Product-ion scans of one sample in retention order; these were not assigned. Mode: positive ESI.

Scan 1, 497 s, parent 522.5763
{"ms2": {"520.3669": 100, "519.3615": 70, "144.0862": 59, "271.3215": 52, "130.1550": 49, "384.1700": 48, "504.3135": 45, "420.9223": 44, "305.2032": 43, "318.8987": 43, "320.9633": 43, "270.3095": 41, "271.2396": 41, "507.4468": 41}}

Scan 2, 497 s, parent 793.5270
{"ms2": {"647.4913": 100, "158.9637": 70, "226.9586": 70, "501.7827": 60, "464.2800": 58, "421.3022": 56, "149.0832": 55, "233.7453": 54, "592.8546": 54, "385.1888": 53, "336.1963": 51, "382.8372": 51, "600.4622": 51, "659.3691": 51}}

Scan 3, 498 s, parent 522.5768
{"ms2": {"519.3647": 100, "270.3156": 53, "219.2132": 52, "520.3667": 47, "171.0640": 41, "123.1237": 37, "399.2473": 33, "164.2003": 30, "203.1736": 29, "157.1076": 28, "337.2192": 28, "468.2987": 28, "481.2377": 28, "384.3227": 28}}

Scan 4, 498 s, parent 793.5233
{"ms2": {"647.4983": 100, "648.4981": 38, "611.4018": 26, "713.9380": 25, "791.5079": 25, "723.8734": 23, "649.5144": 21, "283.1373": 21, "659.3701": 19, "576.0028": 18, "295.1532": 18, "350.2467": 18, "536.2861": 18, "158.9589": 17}}

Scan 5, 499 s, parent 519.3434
{"ms2": {"517.3682": 100, "335.8903": 74, "127.0409": 72, "161.1316": 70, "175.1144": 68, "372.2083": 68, "454.1905": 62, "516.8467": 61, "341.7256": 59, "479.7240": 59, "135.0477": 58, "279.2595": 58, "493.1680": 57, "257.0391": 54}}

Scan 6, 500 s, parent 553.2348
{"ms2": {"551.3529": 100, "550.6309": 56, "193.1976": 32, "472.8354": 30, "551.6295": 29, "271.2725": 28, "419.1849": 27, "531.2648": 27, "550.4298": 26, "272.1647": 25, "332.2054": 25, "215.0839": 24, "551.2636": 24, "521.2486": 24}}

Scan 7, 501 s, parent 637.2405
{"ms2": {"491.2035": 100, "537.2403": 38, "536.2367": 35, "492.2024": 26, "634.4499": 23, "430.9149": 22, "563.2248": 22, "499.9286": 21, "520.2385": 21, "362.9218": 20, "477.2329": 20, "478.2308": 20, "538.2336": 19, "226.9524": 18}}

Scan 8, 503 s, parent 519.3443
{"ms2": {"517.4360": 100, "517.3815": 79, "127.0134": 58, "263.1035": 58, "485.2910": 57, "517.2291": 57, "251.1945": 56, "442.3321": 56, "516.8480": 54, "475.8069": 53, "115.0819": 51, "171.0659": 49, "329.2005": 48, "489.8391": 48}}

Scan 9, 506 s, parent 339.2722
{"ms2": {"99.9715": 100, "235.1323": 83, "316.6963": 83, "337.1044": 79, "301.1463": 78, "293.2692": 76, "325.6947": 72, "257.1893": 69, "323.3071": 69, "158.9967": 67, "201.0067": 67, "312.3235": 67, "109.0992": 66, "260.1371": 60}}

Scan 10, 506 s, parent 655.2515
{"ms2": {"653.3334": 100, "339.2888": 84, "566.2870": 35, "580.2955": 18, "581.3037": 15, "579.2941": 14, "494.2655": 12, "340.2911": 11, "537.2506": 11, "567.2873": 11, "608.3075": 10, "581.2480": 10, "450.2382": 9, "493.2606": 9}}

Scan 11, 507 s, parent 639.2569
{"ms2": {"538.2551": 100, "451.2150": 83, "493.2621": 60, "465.2263": 58, "565.2421": 57, "503.2397": 52, "539.2675": 48, "537.2537": 40, "466.2338": 36, "522.2640": 36, "452.2135": 33, "521.2510": 32, "505.2582": 30, "494.2721": 30}}

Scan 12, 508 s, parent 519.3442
{"ms2": {"517.3582": 100, "382.8417": 63, "499.7884": 56, "490.1674": 55, "217.1086": 54, "498.3835": 54, "453.3131": 53, "201.1674": 52, "184.0910": 49, "517.4059": 49, "161.1292": 46, "330.1813": 46, "516.3492": 46, "199.0953": 45}}

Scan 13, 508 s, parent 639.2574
{"ms2": {"538.2556": 100, "521.2556": 63, "466.2326": 54, "451.2103": 53, "565.2446": 53, "465.2261": 40, "493.2574": 39, "539.2594": 35, "503.2433": 33, "492.2148": 31, "537.2479": 29, "504.2475": 27, "566.2457": 26, "494.2655": 22}}

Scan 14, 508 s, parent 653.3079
{"ms2": {"339.2882": 100, "566.2851": 26, "579.2983": 22, "340.2910": 20, "580.2967": 17, "567.2947": 11, "536.2753": 8, "565.2801": 7, "339.3478": 7, "651.2417": 7, "625.2858": 7, "609.2846": 6, "650.3439": 6, "327.0596": 6}}

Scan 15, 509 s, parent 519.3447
{"ms2": {"517.3704": 100, "353.2689": 92, "245.8958": 86, "247.0393": 84, "484.2577": 79, "187.0834": 78, "449.0928": 78, "517.3066": 78, "481.3148": 75, "517.2254": 75, "460.8680": 70, "516.5096": 70, "162.1356": 68, "271.2031": 68}}

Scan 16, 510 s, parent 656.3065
{"ms2": {"339.2874": 100, "340.2894": 34, "653.3332": 32, "654.3317": 16, "381.1584": 15, "382.1613": 13, "567.3217": 8, "565.2900": 7, "495.1946": 6, "341.2948": 6, "440.1366": 6, "478.4198": 6, "233.0668": 6, "637.2727": 5}}

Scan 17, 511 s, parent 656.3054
{"ms2": {"381.1620": 100, "653.3285": 68, "440.1499": 38, "653.4180": 37, "339.2860": 32, "532.2000": 31, "340.2899": 30, "409.3317": 29, "422.1966": 26, "130.1571": 24, "530.8557": 24, "492.6894": 24, "382.1592": 23, "441.1513": 23}}

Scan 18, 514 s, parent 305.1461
{"ms2": {"303.1384": 100, "238.9090": 83, "301.2106": 72, "274.7210": 53, "303.0682": 53, "135.0796": 51, "290.1884": 50, "218.1294": 49, "263.2523": 47, "141.1626": 44, "256.9170": 44, "285.2230": 44, "227.9516": 43, "263.1103": 42}}

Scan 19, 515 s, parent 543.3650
{"ms2": {"540.8576": 100, "415.7602": 83, "540.3593": 80, "163.1507": 77, "507.7977": 77, "443.1365": 76, "541.3025": 76, "527.4474": 74, "133.0886": 73, "178.0837": 71, "343.0721": 69, "346.0644": 69, "436.2013": 69, "454.7998": 67}}

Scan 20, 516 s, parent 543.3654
{"ms2": {"540.8530": 100, "527.4410": 96, "185.1313": 81, "142.9462": 77, "353.2649": 75, "501.3180": 71, "421.3420": 70, "247.1674": 69, "193.1832": 67, "505.2916": 67, "200.9578": 64, "283.1295": 64, "540.3592": 64, "430.2035": 63}}

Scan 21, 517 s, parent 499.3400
{"ms2": {"226.9505": 100, "212.0500": 83, "256.0724": 68, "294.0182": 65, "271.1571": 62, "311.2083": 62, "497.8309": 62, "97.1008": 61, "320.8649": 61, "482.3937": 61, "137.1204": 60, "463.2702": 60, "467.2942": 60, "221.1466": 57}}

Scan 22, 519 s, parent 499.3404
{"ms2": {"497.3249": 100, "226.9526": 69, "496.8323": 58, "240.2489": 33, "338.3067": 30, "468.3272": 28, "294.9411": 26, "479.7921": 26, "227.9516": 24, "371.7426": 24, "497.8334": 24, "160.1071": 23, "142.9415": 22, "211.1671": 22}}

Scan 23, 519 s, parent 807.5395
{"ms2": {"661.5040": 100, "662.5168": 94, "491.2744": 43, "296.9533": 39, "695.4352": 39, "434.3163": 37, "305.2096": 36, "329.2405": 35, "446.3009": 31, "499.2617": 31, "805.5533": 30, "510.5707": 30, "613.3203": 30, "737.1510": 30}}

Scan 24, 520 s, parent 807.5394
{"ms2": {"661.5118": 100, "662.5150": 56, "663.5182": 15, "803.4801": 7, "477.1983": 5, "664.5152": 5, "805.4973": 5, "549.4860": 5, "581.2147": 5}}

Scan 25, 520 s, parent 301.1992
{"ms2": {"258.2527": 100, "257.2446": 96, "240.2390": 46, "299.1575": 40, "157.1098": 27, "258.2972": 26, "139.1696": 25, "103.0772": 25, "280.2142": 24, "251.1151": 23, "241.2466": 22, "187.1135": 22, "299.3160": 20, "114.1341": 20}}

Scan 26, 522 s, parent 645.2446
{"ms2": {"537.2247": 100, "538.2281": 36, "555.2352": 25, "581.2139": 22, "627.2567": 17, "601.2728": 13, "628.2560": 12, "533.2552": 10, "556.2384": 10, "582.2144": 9, "539.2266": 8, "509.2330": 7, "483.2498": 6, "534.2571": 6}}

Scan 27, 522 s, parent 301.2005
{"ms2": {"258.2502": 100, "259.2525": 31, "257.2483": 31, "276.2613": 27, "240.2403": 17, "275.2572": 11, "277.2638": 7, "239.2334": 7, "299.2249": 6, "110.1040": 6, "96.0927": 5, "107.0816": 5, "277.2936": 5, "111.1161": 5}}

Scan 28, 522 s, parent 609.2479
{"ms2": {"550.2568": 100, "551.2596": 44, "477.2268": 25, "478.2343": 19, "463.2109": 18, "435.2174": 17, "533.2525": 10, "449.2376": 8, "536.2413": 8, "552.2640": 8, "607.4156": 7, "521.2227": 7, "535.2366": 6, "479.2365": 6}}

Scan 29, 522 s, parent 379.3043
{"ms2": {"331.2149": 100, "313.2033": 92, "321.3095": 65, "295.1945": 55, "361.3021": 45, "362.3092": 43, "146.1069": 30, "157.0998": 30, "340.3430": 29, "337.1478": 28, "142.0532": 26, "143.8783": 26, "297.1938": 26, "314.2141": 25}}

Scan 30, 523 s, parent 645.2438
{"ms2": {"537.2281": 100, "301.2141": 94, "538.2239": 59, "581.2178": 33, "625.4302": 33, "626.4296": 31, "643.3782": 29, "329.1753": 29, "581.4326": 26, "642.4698": 23, "466.3532": 23, "379.3125": 22, "627.2626": 22, "603.2741": 21}}

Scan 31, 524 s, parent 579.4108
{"ms2": {"301.2114": 100, "302.2130": 10, "577.4022": 10, "303.2212": 6, "189.0842": 5, "282.2768": 5, "576.4598": 5, "416.6947": 5, "569.3486": 5, "139.1156": 4, "154.0863": 4, "576.8761": 4, "507.2090": 4, "237.2267": 4}}

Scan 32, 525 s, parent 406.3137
{"ms2": {"115.0545": 100, "263.2368": 93, "403.2948": 93, "189.1637": 87, "249.1368": 84, "333.2341": 82, "232.2084": 80, "367.3593": 80, "279.2104": 79, "289.1967": 79, "343.9803": 79, "245.1604": 77, "303.2422": 77, "254.0992": 75}}

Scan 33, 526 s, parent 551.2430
{"ms2": {"549.2846": 100, "295.1921": 93, "508.2743": 75, "463.2126": 60, "331.2173": 54, "450.1977": 53, "507.2654": 49, "371.1032": 49, "521.2485": 44, "509.2728": 42, "109.0636": 41, "465.2065": 40, "405.3428": 38, "296.2067": 36}}

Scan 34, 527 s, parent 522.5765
{"ms2": {"270.3160": 100, "519.8395": 97, "519.3564": 94, "520.3355": 94, "340.9603": 90, "317.9506": 88, "382.7398": 88, "165.0810": 87, "490.3208": 86, "520.8350": 83, "520.6669": 80, "426.2454": 78, "257.2590": 75, "451.2132": 75}}

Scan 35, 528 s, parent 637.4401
{"ms2": {"594.4405": 100, "593.4396": 81, "595.4476": 47, "635.4742": 36, "634.4517": 33, "362.9249": 29, "635.3566": 26, "268.2228": 26, "635.4183": 25, "492.2573": 24, "172.1561": 24, "158.9743": 23, "339.2867": 23, "313.2767": 22}}

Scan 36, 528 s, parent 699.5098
{"ms2": {"375.2519": 100, "587.2971": 95, "419.2772": 83, "235.0331": 61, "134.0964": 50, "311.3015": 48, "697.4301": 48, "694.1672": 42, "173.0778": 40, "407.3436": 39, "430.9237": 39, "697.9265": 38, "228.9658": 37, "437.2003": 37}}

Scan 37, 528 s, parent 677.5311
{"ms2": {"515.5016": 100, "461.4734": 55, "497.4923": 42, "516.5007": 38, "479.4808": 38, "443.4585": 27, "444.4635": 16, "462.4703": 14, "480.4895": 13, "517.5092": 13, "322.2241": 12, "97.1034": 11, "74.9786": 10, "498.4952": 10}}

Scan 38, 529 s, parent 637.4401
{"ms2": {"593.4371": 100, "594.4391": 29, "635.4533": 29, "430.9153": 19, "466.2627": 18, "634.4209": 18, "634.4927": 17, "595.4314": 16, "321.2590": 16, "327.1030": 16, "301.2006": 15, "486.8189": 15, "144.1434": 14, "367.8357": 14}}

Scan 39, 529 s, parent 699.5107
{"ms2": {"588.2871": 100, "376.2497": 88, "265.1546": 78, "242.0880": 76, "588.3287": 76, "697.4442": 76, "235.0369": 75, "161.9938": 72, "419.2903": 71, "192.0208": 68, "501.3588": 65, "179.1397": 64, "696.6545": 63, "401.3566": 61}}

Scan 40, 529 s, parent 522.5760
{"ms2": {"520.5801": 100, "270.3170": 85, "450.5324": 50, "520.3123": 43, "266.2186": 42, "489.3029": 40, "161.1489": 40, "271.3147": 38, "226.9404": 37, "457.8697": 36, "519.8130": 36, "475.3089": 36, "170.9960": 34, "519.3821": 34}}

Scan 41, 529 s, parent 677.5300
{"ms2": {"515.5012": 100, "516.5038": 30, "497.4924": 21, "461.4698": 20, "444.4712": 15, "462.4674": 12, "111.1161": 11, "479.4812": 9, "443.4629": 9, "517.5157": 9, "518.5434": 7, "606.4110": 6, "347.4173": 6, "126.1360": 6}}

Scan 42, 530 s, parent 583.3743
{"ms2": {"581.2745": 100, "549.2496": 47, "476.2220": 31, "581.3567": 19, "550.2560": 18, "478.2493": 14, "477.2296": 13, "553.2800": 12, "522.2598": 10, "408.1750": 9, "552.2696": 9, "581.4437": 9, "537.2642": 9, "495.2815": 8}}

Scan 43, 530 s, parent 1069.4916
{"ms2": {"535.2693": 100, "536.2733": 44, "533.2546": 13, "537.2747": 11, "534.2573": 3}}

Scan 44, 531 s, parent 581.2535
{"ms2": {"549.2452": 100, "579.2320": 52, "477.2207": 47, "478.2629": 46, "476.2213": 44, "550.2548": 44, "449.2310": 35, "479.2533": 35, "551.2603": 33, "522.2601": 30, "466.2254": 25, "535.2299": 24, "553.2671": 23, "435.2192": 20}}

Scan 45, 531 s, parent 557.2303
{"ms2": {"555.2246": 100, "514.2652": 92, "513.2491": 85, "147.1165": 74, "171.1027": 72, "243.1171": 72, "357.1662": 72, "359.8906": 68, "527.0569": 65, "554.3757": 65, "158.9585": 63, "372.2381": 63, "535.2668": 61, "297.0771": 58}}

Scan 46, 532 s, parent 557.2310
{"ms2": {"265.2749": 100, "539.2441": 75, "554.2764": 66, "150.9895": 63, "147.0709": 59, "429.3672": 58, "553.8571": 58, "281.1610": 56, "391.2352": 55, "223.0661": 52, "427.2297": 52, "283.2643": 50, "502.8311": 50, "508.8198": 50}}

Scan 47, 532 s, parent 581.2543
{"ms2": {"579.2376": 100, "549.2511": 78, "476.2168": 78, "553.2772": 59, "550.2518": 55, "449.2372": 48, "579.3478": 38, "579.4415": 36, "551.2688": 35, "578.4199": 35, "521.2566": 32, "301.2242": 31, "466.2306": 30, "327.2239": 29}}

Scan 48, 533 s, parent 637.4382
{"ms2": {"536.2382": 100, "565.2437": 88, "519.2353": 73, "550.2538": 72, "521.2436": 69, "501.2320": 65, "531.2410": 65, "491.2123": 63, "605.2802": 57, "566.2376": 54, "580.2674": 53, "503.2424": 46, "549.2402": 46, "520.2410": 45}}

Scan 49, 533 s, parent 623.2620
{"ms2": {"550.2582": 100, "551.2631": 54, "477.2234": 24, "463.2122": 22, "621.4248": 22, "435.2178": 16, "549.2532": 16, "536.2378": 14, "465.2109": 13, "552.2548": 12, "533.2601": 11, "479.2592": 11, "387.1910": 11, "518.2023": 11}}

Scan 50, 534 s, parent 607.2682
{"ms2": {"327.2282": 100, "550.2598": 91, "533.2526": 86, "551.2661": 72, "535.2622": 70, "536.2670": 53, "534.2521": 42, "578.2487": 36, "605.4371": 36, "463.2326": 33, "499.2409": 33, "605.4865": 32, "328.2368": 25, "447.2159": 25}}

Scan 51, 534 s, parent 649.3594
{"ms2": {"613.4060": 100, "550.2593": 40, "503.2012": 30, "614.4034": 25, "559.1992": 24, "502.2196": 23, "139.1485": 23, "458.2023": 22, "319.2328": 21, "580.2269": 21, "646.4799": 20, "363.2587": 18, "563.2146": 18, "615.4434": 18}}

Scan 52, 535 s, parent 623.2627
{"ms2": {"550.2565": 100, "551.2598": 67, "477.2267": 36, "463.2125": 20, "478.2338": 17, "533.2532": 16, "536.2405": 14, "552.2625": 13, "535.2320": 12, "595.2546": 12, "605.2787": 9, "450.2401": 8, "435.2179": 8, "620.4846": 8}}

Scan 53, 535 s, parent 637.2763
{"ms2": {"549.2494": 100, "531.2396": 69, "550.2518": 69, "559.2302": 64, "521.2510": 44, "591.2581": 40, "485.2307": 30, "532.2402": 27, "560.2418": 27, "536.2475": 26, "486.2302": 25, "515.2449": 24, "337.1602": 23, "476.2248": 22}}

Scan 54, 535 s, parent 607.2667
{"ms2": {"550.2546": 100, "533.2499": 67, "463.2153": 39, "499.2437": 39, "505.2237": 39, "450.2418": 38, "535.2722": 37, "534.2485": 35, "551.2551": 33, "419.2741": 28, "604.4543": 28, "605.4579": 25, "605.4153": 24, "571.4106": 22}}

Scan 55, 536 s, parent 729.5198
{"ms2": {"727.4548": 100, "711.3293": 57, "710.3403": 40, "433.3014": 40, "111.0280": 37, "634.3237": 37, "690.9406": 36, "711.3916": 36, "395.8775": 35, "447.4457": 35, "681.2679": 35, "559.2010": 35, "148.0909": 34, "226.9585": 34}}

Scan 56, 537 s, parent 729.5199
{"ms2": {"711.3421": 100, "710.3298": 98, "634.3213": 53, "727.4517": 44, "398.3267": 39, "712.3309": 34, "379.2012": 33, "503.2443": 32, "123.0485": 31, "397.3283": 29, "473.2377": 28, "581.3350": 27, "479.2832": 27, "151.1117": 26}}

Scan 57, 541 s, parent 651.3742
{"ms2": {"615.4219": 100, "616.4260": 33, "565.2407": 25, "648.5391": 11, "649.3828": 10, "633.6445": 8, "634.5465": 7, "185.0964": 7, "253.1735": 7, "649.4492": 7, "488.7310": 7, "341.1880": 7, "143.0488": 7, "543.2898": 6}}

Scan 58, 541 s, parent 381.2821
{"ms2": {"158.9661": 100, "325.3060": 73, "379.2461": 72, "338.7186": 69, "255.9008": 57, "110.1115": 55, "340.0971": 55, "345.6985": 55, "127.1080": 52, "214.2556": 52, "345.3175": 52, "341.2137": 48, "307.1078": 47, "299.1836": 46}}

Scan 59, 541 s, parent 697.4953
{"ms2": {"535.4722": 100, "695.5275": 84, "200.9948": 39, "695.4440": 36, "226.9555": 34, "246.1739": 32, "283.0731": 32, "353.1608": 32, "610.3110": 31, "272.9661": 30, "695.3051": 30, "208.9781": 30, "301.2076": 30, "145.0863": 29}}

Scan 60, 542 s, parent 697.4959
{"ms2": {"695.5138": 100, "535.4656": 99, "536.4706": 61, "654.4557": 40, "694.4670": 36, "538.4854": 28, "158.9627": 28, "695.4482": 27, "694.9871": 25, "694.3372": 23, "426.7192": 22, "311.2122": 21, "357.2527": 20, "305.2934": 19}}

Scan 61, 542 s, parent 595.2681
{"ms2": {"549.2493": 100, "550.2554": 52, "567.2912": 39, "476.2189": 38, "477.2336": 24, "449.2373": 23, "551.2564": 17, "450.2334": 17, "522.2621": 17, "521.2564": 16, "568.3015": 14, "527.2638": 14, "489.2248": 13, "592.4941": 13}}

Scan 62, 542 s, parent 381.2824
{"ms2": {"360.2519": 100, "141.0351": 64, "334.1775": 58, "327.2543": 53, "365.2678": 53, "160.1237": 52, "109.1023": 51, "333.1923": 50, "379.2686": 50, "250.1647": 49, "359.2302": 49, "317.2906": 47, "363.3913": 47, "139.1484": 46}}

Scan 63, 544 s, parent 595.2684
{"ms2": {"549.2474": 100, "550.2505": 82, "476.2181": 47, "477.2248": 45, "449.2342": 34, "551.2577": 34, "450.2378": 29, "493.2549": 25, "522.2620": 24, "525.2881": 21, "503.2512": 21, "539.2560": 21, "478.2274": 20, "552.3010": 20}}

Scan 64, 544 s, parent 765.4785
{"ms2": {"697.5201": 100, "698.5206": 64, "763.4994": 38, "541.4370": 26, "195.1416": 20, "389.3164": 18, "599.4725": 18, "514.4822": 17, "542.4257": 17, "699.5269": 15, "695.5253": 14, "477.3767": 13, "573.4487": 13, "763.4231": 13}}

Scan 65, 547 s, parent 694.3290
{"ms2": {"676.3521": 100, "535.4760": 54, "677.3506": 50, "226.9497": 49, "447.2484": 48, "691.4786": 44, "341.3280": 43, "600.3330": 43, "271.2134": 42, "379.2014": 42, "504.3004": 39, "618.3125": 38, "691.5274": 38, "312.2913": 37}}

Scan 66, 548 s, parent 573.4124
{"ms2": {"571.4098": 100, "569.4122": 81, "340.2697": 79, "186.1131": 76, "514.3964": 71, "279.1360": 69, "130.0733": 64, "250.2593": 60, "351.6814": 60, "505.3462": 60, "127.1484": 59, "287.1660": 57, "317.2021": 57, "430.3860": 57}}

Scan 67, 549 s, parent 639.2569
{"ms2": {"637.3000": 100, "503.2438": 56, "552.2642": 56, "451.2124": 47, "465.2281": 45, "535.2667": 44, "551.2535": 44, "537.2482": 43, "492.2120": 42, "422.2448": 35, "636.3746": 34, "536.2699": 32, "504.2403": 29, "507.2707": 29}}

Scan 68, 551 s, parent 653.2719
{"ms2": {"565.2432": 100, "566.2473": 43, "465.2277": 28, "480.2521": 19, "567.2465": 18, "521.2540": 14, "479.2364": 11, "466.2369": 11, "580.2652": 9, "503.2386": 9, "621.2704": 8, "492.2198": 7, "481.2539": 7, "537.2468": 7}}

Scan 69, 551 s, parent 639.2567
{"ms2": {"637.2997": 100, "552.2684": 71, "535.2697": 66, "503.2422": 62, "508.2803": 57, "579.2582": 52, "549.2486": 42, "451.2082": 40, "561.2469": 36, "580.2657": 36, "507.2738": 36, "537.2505": 33, "504.2453": 33, "465.2286": 33}}

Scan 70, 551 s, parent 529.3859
{"ms2": {"155.1330": 100, "365.3820": 82, "95.0857": 81, "230.1959": 81, "526.3033": 77, "527.2820": 74, "463.3540": 73, "464.3569": 73, "512.3132": 73, "411.3940": 71, "164.0750": 68, "285.1999": 66, "220.0946": 65, "331.1866": 65}}

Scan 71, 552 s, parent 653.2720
{"ms2": {"565.2442": 100, "566.2453": 55, "465.2289": 23, "480.2507": 21, "567.2493": 15, "503.2414": 14, "504.2412": 11, "521.2548": 11, "651.3129": 10, "580.2673": 8, "621.2676": 7, "479.2482": 7, "466.2281": 6, "651.2518": 6}}

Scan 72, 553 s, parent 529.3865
{"ms2": {"361.1071": 100, "427.2370": 95, "431.4513": 92, "473.3735": 92, "152.0769": 85, "462.2233": 85, "131.0737": 83, "250.0922": 83, "247.1864": 78, "328.2268": 78, "516.2843": 76, "527.3629": 76, "255.2261": 75, "363.7326": 75}}

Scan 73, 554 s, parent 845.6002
{"ms2": {"522.5904": 100, "843.4975": 93, "814.6163": 82, "277.2201": 80, "589.3256": 80, "836.6426": 80, "842.5224": 80, "421.1701": 76}}

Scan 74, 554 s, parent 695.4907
{"ms2": {"497.3199": 100, "311.2908": 72, "438.2746": 57, "173.0786": 51, "129.9958": 41, "303.1060": 40, "141.0726": 38, "483.3022": 38, "128.0337": 37, "327.1707": 36, "385.2305": 36, "167.1324": 35, "378.3015": 35, "552.2638": 35}}

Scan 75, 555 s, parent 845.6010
{"ms2": {"845.6309": 100, "845.5479": 1}}

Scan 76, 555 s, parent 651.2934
{"ms2": {"549.2480": 100, "559.2318": 66, "531.2371": 65, "550.2526": 59, "605.2733": 41, "532.2408": 39, "515.2424": 31, "606.2780": 24, "560.2357": 20, "521.2515": 18, "485.2357": 17, "503.2421": 15, "476.2203": 14, "516.2449": 13}}

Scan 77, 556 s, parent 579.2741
{"ms2": {"533.2521": 100, "449.2283": 44, "522.2664": 44, "577.2764": 44, "447.2118": 39, "461.2316": 35, "534.2552": 33, "460.2258": 29, "462.2453": 28, "521.2125": 28, "550.2454": 27, "291.2130": 24, "421.2465": 20, "478.2431": 20}}

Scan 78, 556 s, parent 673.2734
{"ms2": {"537.2258": 100, "538.2283": 35, "655.5246": 17, "144.0653": 11, "656.5265": 9, "657.5399": 9, "627.2624": 8, "351.2778": 8, "539.2316": 7, "350.2674": 7, "500.4649": 7, "669.3082": 7, "639.8904": 6, "126.0563": 6}}

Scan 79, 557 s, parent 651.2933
{"ms2": {"549.2469": 100, "605.2745": 89, "550.2541": 75, "531.2383": 72, "606.2774": 43, "559.2333": 43, "560.2375": 39, "532.2394": 39, "485.2315": 36, "585.4083": 30, "515.2432": 27, "486.2035": 19, "476.2213": 17, "516.2448": 17}}

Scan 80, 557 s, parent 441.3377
{"ms2": {"438.7617": 100, "286.1180": 98, "438.3981": 96, "175.0771": 94, "114.9882": 91, "358.2276": 91, "153.0972": 89, "133.0931": 87, "222.0385": 85, "439.2287": 85, "439.3953": 85, "185.1505": 83, "288.9222": 83, "357.1474": 83}}

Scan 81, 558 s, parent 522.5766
{"ms2": {"520.5817": 100, "520.3370": 68, "479.2632": 63, "513.6030": 63, "270.3145": 60, "449.7534": 56, "366.3189": 50, "517.3129": 50, "271.3214": 49, "455.3249": 47, "505.4132": 46, "205.1925": 45, "442.2961": 45, "495.3134": 45}}

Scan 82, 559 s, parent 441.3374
{"ms2": {"439.3671": 100, "438.2332": 93, "324.2305": 82, "188.1579": 78, "213.1242": 76, "231.1241": 75, "319.6706": 74, "399.2311": 69, "147.0999": 68, "137.0998": 65, "326.2116": 65, "278.2858": 62, "420.1269": 61, "106.0504": 60}}

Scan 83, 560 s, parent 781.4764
{"ms2": {"567.3105": 100, "495.2904": 72, "373.1076": 66, "568.3075": 62, "413.2130": 61, "623.3747": 57, "707.4366": 48, "637.3981": 46, "609.3657": 41, "554.3162": 41, "414.2230": 40, "527.2761": 40, "708.4396": 39, "157.0450": 35}}

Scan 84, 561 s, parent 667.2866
{"ms2": {"565.2421": 100, "566.2478": 43, "665.4388": 15, "503.2442": 15, "665.3787": 12, "521.2508": 10, "522.2498": 9, "621.2714": 9, "567.2441": 8, "529.0363": 7, "594.2655": 7, "396.7722": 7, "331.2439": 7, "547.2233": 7}}

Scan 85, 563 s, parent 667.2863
{"ms2": {"565.2443": 100, "566.2460": 53, "567.2416": 13, "664.9273": 11, "664.4327": 10, "521.2499": 10, "503.2471": 9, "621.2741": 9, "665.5957": 7, "504.2477": 7, "595.2800": 7, "665.4789": 6, "452.2245": 6, "522.2613": 6}}

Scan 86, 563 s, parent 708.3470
{"ms2": {"690.3621": 100, "600.3300": 60, "691.3666": 28, "601.3339": 25, "501.2279": 21, "617.3323": 18, "692.3752": 15, "616.3320": 14, "589.3418": 10, "607.3422": 9, "504.2664": 7, "562.3524": 7, "339.2955": 7, "588.3320": 7}}

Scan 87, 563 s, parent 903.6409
{"ms2": {"468.3361": 100, "765.5207": 98, "577.8654": 95, "226.9512": 88, "159.0839": 87, "552.3161": 83, "652.3146": 83, "281.9022": 82, "711.2903": 77, "424.9448": 75, "558.4741": 75, "899.5956": 75, "155.0808": 70, "496.2739": 70}}

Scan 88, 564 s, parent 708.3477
{"ms2": {"690.3637": 100, "691.3681": 37, "600.3344": 29, "692.3745": 15, "601.3334": 13, "501.2297": 9, "618.3429": 8, "465.2235": 7, "617.3347": 6, "589.3381": 6, "503.2400": 6, "488.2125": 5, "706.4803": 5, "619.3383": 4}}

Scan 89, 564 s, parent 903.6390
{"ms2": {"226.9526": 100, "362.9268": 68, "634.8663": 68, "702.8589": 65, "901.5897": 55, "765.5095": 50, "767.5199": 50, "901.4952": 50, "837.5323": 46, "894.1241": 45, "149.1537": 44, "210.2317": 44, "524.3063": 43, "545.3008": 42}}

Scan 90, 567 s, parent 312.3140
{"ms2": {"246.8584": 100, "280.2045": 87, "190.8123": 84, "265.1420": 84, "310.1350": 78, "268.1838": 72, "107.0858": 69, "297.2387": 69, "266.9533": 67, "293.2414": 66, "310.2128": 66, "99.0799": 64, "159.1194": 64, "238.9803": 59}}

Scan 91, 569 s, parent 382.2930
{"ms2": {"243.9467": 100, "351.7415": 92, "237.9263": 84, "312.8930": 80, "379.3061": 80, "344.1392": 78, "231.2512": 76, "239.1065": 76, "365.3254": 72, "322.1483": 70}}

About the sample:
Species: Cyanobacteria
Acquired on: maXis
Preparation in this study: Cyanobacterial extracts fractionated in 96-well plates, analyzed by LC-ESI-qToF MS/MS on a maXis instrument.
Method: LC-ESI-qToF MS/MS, maXis
Title: Cyanobacteria
MassIVE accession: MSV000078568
